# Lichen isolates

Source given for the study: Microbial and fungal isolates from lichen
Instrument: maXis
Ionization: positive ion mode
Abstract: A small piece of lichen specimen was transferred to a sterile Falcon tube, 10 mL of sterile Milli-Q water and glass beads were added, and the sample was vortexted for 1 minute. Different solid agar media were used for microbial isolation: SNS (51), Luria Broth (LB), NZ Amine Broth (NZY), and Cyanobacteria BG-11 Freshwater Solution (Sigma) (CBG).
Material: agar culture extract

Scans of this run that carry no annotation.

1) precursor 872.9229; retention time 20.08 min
msms = [(226.9508, 100), (362.9289, 32), (455.3157, 30), (430.9097, 28), (770.8497, 23), (441.2964, 21), (702.8657, 18), (498.8908, 16), (456.3185, 16), (566.8842, 15), (455.2774, 14), (499.9039, 13), (838.8401, 13), (839.8542, 11), (445.2548, 11), (457.3656, 11), (227.9631, 10), (334.3101, 10), (321.1313, 10), (625.2515, 10), (171.1050, 9), (405.2161, 9), (847.3493, 9), (459.3555, 9), (769.1649, 9), (782.3355, 9), (245.9854, 9), (605.9152, 9)]

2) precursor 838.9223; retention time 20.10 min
msms = [(226.9518, 100), (362.9229, 33), (158.9640, 27), (702.8682, 26), (566.8863, 22), (430.9166, 20), (294.9414, 14), (770.8506, 12), (634.8709, 10), (498.8989, 10), (173.0800, 7), (431.9165, 6), (525.3354, 5), (371.1575, 4), (242.9240, 4), (453.1710, 4), (300.9726, 4), (361.3802, 4), (441.2938, 4), (499.0065, 4), (264.7278, 4), (836.2240, 4), (836.6326, 4), (635.8748, 4), (730.8904, 4), (795.3894, 4), (835.6465, 4), (363.0278, 4)]

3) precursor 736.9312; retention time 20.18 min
msms = [(226.8531, 100), (362.7714, 45), (430.7237, 21), (702.5655, 15), (735.1598, 14), (158.8972, 13), (498.6853, 13), (294.8089, 11), (634.6011, 9), (602.9924, 8), (242.8231, 7), (566.6469, 7), (227.8584, 7), (456.1206, 6), (561.0049, 5), (733.1152, 5), (703.5748, 5), (173.0072, 5), (306.7675, 5), (328.9720, 5), (224.9395, 5), (568.6486, 5), (96.9847, 5), (229.8603, 5), (687.8666, 5), (323.9066, 4), (310.7779, 4), (92.9459, 4)]

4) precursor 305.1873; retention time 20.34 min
msms = [(280.8686, 100), (226.8901, 42), (218.8707, 37), (252.1931, 35), (246.0489, 32), (262.0958, 32), (292.8935, 32), (253.0915, 31), (303.1435, 31), (192.0337, 29), (205.8970, 29), (216.9184, 29), (219.8946, 29), (236.2704, 29), (263.9018, 29), (131.9046, 29), (179.8778, 29), (63.9695, 28), (263.8645, 28), (280.9333, 28), (172.8596, 27), (252.9491, 27), (234.1674, 27), (199.0804, 26), (227.8905, 26), (238.8748, 26), (155.9215, 25), (178.8692, 25)]
